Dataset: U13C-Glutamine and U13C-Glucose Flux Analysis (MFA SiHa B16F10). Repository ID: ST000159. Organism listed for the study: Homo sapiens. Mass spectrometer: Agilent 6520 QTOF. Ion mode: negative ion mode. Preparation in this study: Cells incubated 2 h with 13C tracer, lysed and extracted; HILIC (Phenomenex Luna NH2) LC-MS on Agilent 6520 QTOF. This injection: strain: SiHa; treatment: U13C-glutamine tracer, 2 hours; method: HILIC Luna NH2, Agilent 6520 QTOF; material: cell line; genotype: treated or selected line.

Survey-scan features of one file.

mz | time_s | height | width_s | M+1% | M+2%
332.880 | 1381 | 1.4e3 | 16 | - | -
176.981 | 1383 | 2.0e3 | 13 | - | -
177.034 | 1383 | 1.2e3 | 25 | - | -
630.793 | 1384 | 1.3e3 | 59 | - | -
295.889 | 1384 | 1.3e3 | 44 | - | -
428.836 | 1384 | 1.1e3 | 34 | - | -
392.851 | 1384 | 9.8e2 | 23 | - | -
864.738 | 1384 | 9.8e2 | 36 | - | -
317.891 | 1385 | 1.5e3 | 86 | - | -
350.865 | 1387 | 2.2e3 | 16 | - | -
314.886 | 1388 | 1.7e3 | 6 | - | -
492.801 | 1388 | 1.5e3 | 54 | - | -
260.920 | 1389 | 2.8e3 | 317 | - | -
374.855 | 1389 | 2.3e3 | 225 | - | -
348.863 | 1389 | 1.5e3 | 10 | - | -
264.010 | 1389 | 1.2e3 | 36 | - | -
701.806 | 1389 | 9.6e2 | 8 | - | -
254.955 | 1390 | 1.7e3 | 41 | - | -
286.915 | 1391 | 1.4e3 | 5 | - | -
543.850 | 1392 | 1.0e3 | 51 | - | -
248.869 | 1393 | 1.4e3 | 11 | - | -
350.910 | 1393 | 1.3e3 | 9 | - | -
598.822 | 1393 | 1.2e3 | 70 | - | -
152.931 | 1393 | 1.0e3 | 49 | - | -
275.881 | 1394 | 2.2e3 | 191 | - | -
681.793 | 1394 | 1.8e3 | 51 | - | -
308.077 | 1394 | 1.6e3 | 65 | 34 | -
176.977 | 1394 | 1.4e3 | 26 | - | -
196.994 | 1394 | 1.1e3 | 66 | - | -
624.818 | 1394 | 9.6e2 | 58 | - | -
615.721 | 1395 | 2.2e3 | 23 | - | -
193.055 | 1395 | 1.2e3 | 50 | - | -
311.904 | 1396 | 3.0e3 | 13 | - | -
254.959 | 1396 | 1.6e3 | 15 | - | -
521.846 | 1396 | 1.5e3 | 167 | - | -
198.956 | 1396 | 1.3e3 | 56 | - | -
630.798 | 1396 | 1.1e3 | 5 | - | -
597.809 | 1396 | 1.1e3 | 8 | - | -
742.756 | 1396 | 9.9e2 | 40 | - | -
330.898 | 1397 | 1.7e3 | 59 | - | -
177.040 | 1397 | 1.1e3 | 14 | - | -
264.006 | 1397 | 1.1e3 | 6 | - | -
438.880 | 1397 | 9.5e2 | 12 | - | -
314.883 | 1398 | 1.9e3 | 15 | - | -
551.818 | 1398 | 1.5e3 | 42 | - | -
538.805 | 1398 | 1.1e3 | 89 | 39 | -
582.817 | 1398 | 9.5e2 | 15 | - | -
390.815 | 1398 | 9.4e2 | 17 | - | -
516.819 | 1399 | 1.5e3 | 11 | - | -
702.797 | 1399 | 9.4e2 | 49 | - | -
561.813 | 1400 | 1.3e3 | 15 | - | -
616.219 | 1400 | 1.1e3 | 18 | - | -
491.805 | 1400 | 1.1e3 | 10 | - | -
733.770 | 1401 | 1.0e3 | 35 | - | -
340.895 | 1402 | 1.5e3 | 38 | - | -
198.954 | 1402 | 1.2e3 | 22 | - | -
320.889 | 1402 | 1.1e3 | 13 | - | -
146.030 | 1402 | 9.5e2 | 15 | - | -
212.913 | 1403 | 1.9e3 | 59 | - | -
434.974 | 1403 | 1.2e3 | 30 | 35 | -
320.885 | 1403 | 1.1e3 | 76 | - | -
623.822 | 1404 | 1.5e3 | 194 | - | -
664.781 | 1404 | 1.1e3 | 71 | 56 | -
318.149 | 1404 | 9.3e2 | 39 | - | -
379.908 | 1405 | 2.1e3 | 263 | - | -
195.031 | 1405 | 1.5e3 | 28 | - | -
562.827 | 1405 | 1.2e3 | 24 | - | -
733.767 | 1405 | 1.0e3 | 23 | - | -
350.908 | 1406 | 1.5e3 | 14 | - | -
674.791 | 1406 | 1.1e3 | 60 | - | -
330.997 | 1407 | 9.6e2 | 18 | - | -
622.822 | 1408 | 2.6e3 | 258 | - | -
358.880 | 1408 | 2.1e3 | 308 | - | -
452.821 | 1408 | 1.1e3 | 9 | - | -
253.021 | 1409 | 1.8e3 | 45 | - | -
684.786 | 1409 | 1.3e3 | 37 | - | -
285.048 | 1410 | 1.6e3 | 28 | - | -
285.096 | 1410 | 1.2e3 | 60 | - | -
254.954 | 1411 | 1.4e3 | 40 | - | -
561.813 | 1411 | 1.1e3 | 14 | - | -
672.758 | 1411 | 1.1e3 | 8 | - | -
392.850 | 1411 | 9.5e2 | 34 | - | -
177.037 | 1412 | 1.5e3 | 23 | - | -
408.829 | 1412 | 1.1e3 | 7 | - | -
356.849 | 1412 | 1.1e3 | 66 | - | -
235.922 | 1412 | 1.0e3 | 27 | - | -
270.931 | 1413 | 1.9e3 | 18 | - | -
177.041 | 1413 | 1.3e3 | 15 | - | -
264.010 | 1413 | 1.2e3 | 27 | - | -
502.837 | 1414 | 2.6e3 | 264 | 34 | -
624.823 | 1414 | 9.7e2 | 10 | - | -
700.797 | 1415 | 2.3e3 | 82 | - | -
597.819 | 1415 | 1.8e3 | 202 | - | -
195.033 | 1416 | 1.4e3 | 44 | - | -
313.898 | 1416 | 1.2e3 | 26 | - | -
742.758 | 1416 | 1.2e3 | 149 | - | -
698.760 | 1416 | 1.1e3 | 59 | - | -
442.870 | 1417 | 2.9e3 | 134 | - | -
381.905 | 1417 | 1.4e3 | 93 | - | -
332.878 | 1417 | 1.4e3 | 24 | - | -
630.791 | 1417 | 1.3e3 | 19 | - | -
255.232 | 1417 | 1.2e3 | 47 | - | -
272.089 | 1417 | 9.3e2 | 31 | - | -
276.928 | 1419 | 1.7e3 | 31 | - | -
348.862 | 1419 | 1.2e3 | 20 | - | -
340.891 | 1419 | 1.2e3 | 7 | - | -
373.863 | 1419 | 1.2e3 | 152 | - | -
264.006 | 1419 | 1.0e3 | 16 | - | -
390.814 | 1420 | 9.9e2 | 14 | - | -
544.846 | 1422 | 1.5e3 | 90 | - | -
408.828 | 1422 | 1.3e3 | 13 | - | -
759.769 | 1424 | 1.9e3 | 250 | - | -
330.849 | 1424 | 1.5e3 | 5 | - | -
422.862 | 1425 | 1.2e3 | 88 | - | -
621.824 | 1426 | 1.8e3 | 196 | - | -
492.801 | 1426 | 1.2e3 | 63 | - | -
595.798 | 1427 | 1.9e3 | 91 | - | -
348.857 | 1427 | 1.2e3 | 12 | 35 | -
561.820 | 1427 | 1.0e3 | 8 | - | -
176.978 | 1429 | 1.7e3 | 51 | - | -
168.964 | 1429 | 1.6e3 | 96 | - | -
285.047 | 1429 | 1.6e3 | 22 | - | -
355.858 | 1429 | 9.8e2 | 20 | - | -
417.870 | 1430 | 1.1e3 | 59 | - | -
296.882 | 1430 | 1.1e3 | 20 | - | -
543.849 | 1430 | 1.0e3 | 57 | - | -
293.042 | 1430 | 9.6e2 | 22 | - | -
761.766 | 1431 | 2.1e3 | 239 | - | -
175.956 | 1431 | 1.5e3 | 57 | - | -
177.033 | 1431 | 1.0e3 | 13 | - | -
603.814 | 1431 | 1.0e3 | 39 | - | -
785.764 | 1431 | 9.4e2 | 33 | - | -
254.907 | 1432 | 2.7e3 | 62 | - | -
376.855 | 1433 | 1.3e3 | 104 | - | -
820.735 | 1433 | 1.0e3 | 98 | - | -
141.015 | 1433 | 9.6e2 | 15 | - | -
432.831 | 1434 | 2.0e3 | 16 | - | -
595.807 | 1434 | 1.8e3 | 8 | - | -
193.054 | 1434 | 1.0e3 | 52 | - | -
736.766 | 1435 | 9.9e2 | 81 | - | -
196.905 | 1436 | 3.0e3 | 10 | - | -
330.848 | 1436 | 1.9e3 | 9 | - | -
150.940 | 1436 | 1.4e3 | 85 | - | -
702.797 | 1436 | 1.1e3 | 118 | - | -
637.786 | 1437 | 2.4e3 | 270 | - | -
864.739 | 1437 | 1.3e3 | 220 | - | -
198.954 | 1437 | 1.1e3 | 46 | - | -
400.862 | 1438 | 1.7e3 | 184 | - | -
551.815 | 1438 | 1.4e3 | 29 | - | -
604.813 | 1438 | 1.3e3 | 105 | - | -
120.038 | 1438 | 9.8e2 | 29 | - | -
516.821 | 1439 | 1.6e3 | 26 | - | -
275.106 | 1439 | 1.4e3 | 36 | - | -
491.801 | 1440 | 1.7e3 | 70 | - | -
276.883 | 1440 | 1.4e3 | 14 | - | -
285.096 | 1440 | 1.2e3 | 50 | - | -
348.861 | 1441 | 1.4e3 | 10 | - | -
350.914 | 1441 | 1.3e3 | 6 | - | -
362.896 | 1441 | 1.2e3 | 105 | - | -
233.044 | 1442 | 1.6e3 | 10 | - | -
701.798 | 1442 | 1.4e3 | 169 | - | -
786.758 | 1442 | 1.1e3 | 80 | - | -
330.851 | 1443 | 1.9e3 | 10 | - | -
595.801 | 1443 | 1.8e3 | 10 | - | -
576.819 | 1443 | 1.0e3 | 86 | - | -
314.878 | 1444 | 1.7e3 | 8 | - | -
561.814 | 1444 | 1.4e3 | 26 | - | -
311.090 | 1444 | 1.1e3 | 44 | - | -
428.838 | 1444 | 1.0e3 | 55 | - | -
345.015 | 1444 | 1.0e3 | 40 | - | -
624.819 | 1444 | 1.0e3 | 108 | - | -
449.290 | 1446 | 1.1e3 | 80 | - | -
559.809 | 1447 | 1.5e3 | 203 | - | -
674.796 | 1447 | 1.1e3 | 28 | - | -
198.956 | 1447 | 1.0e3 | 20 | - | -
264.006 | 1448 | 1.2e3 | 13 | - | -
613.790 | 1448 | 1.1e3 | 10 | - | -
392.848 | 1448 | 1.1e3 | 12 | - | -
276.926 | 1449 | 1.4e3 | 32 | - | -
863.742 | 1449 | 9.5e2 | 182 | - | -
285.049 | 1450 | 1.9e3 | 16 | - | -
330.999 | 1450 | 1.1e3 | 14 | - | -
417.871 | 1450 | 1.0e3 | 59 | - | -
176.925 | 1451 | 2.2e3 | 11 | - | -
408.822 | 1451 | 1.1e3 | 20 | - | -
516.819 | 1452 | 1.5e3 | 10 | - | -
340.892 | 1452 | 1.4e3 | 11 | - | -
308.079 | 1452 | 1.2e3 | 46 | - | -
452.819 | 1452 | 1.2e3 | 8 | - | -
293.045 | 1452 | 1.0e3 | 13 | - | -
330.847 | 1453 | 1.6e3 | 10 | - | -
559.808 | 1453 | 1.2e3 | 13 | - | -
681.792 | 1454 | 2.3e3 | 210 | - | -
438.883 | 1454 | 1.2e3 | 74 | - | -
296.882 | 1454 | 1.1e3 | 6 | - | -
639.783 | 1455 | 2.6e3 | 278 | - | -
837.746 | 1455 | 1.1e3 | 102 | - | -
175.958 | 1455 | 1.1e3 | 15 | - | -
212.918 | 1456 | 1.3e3 | 8 | - | -
433.296 | 1456 | 9.7e2 | 17 | - | -
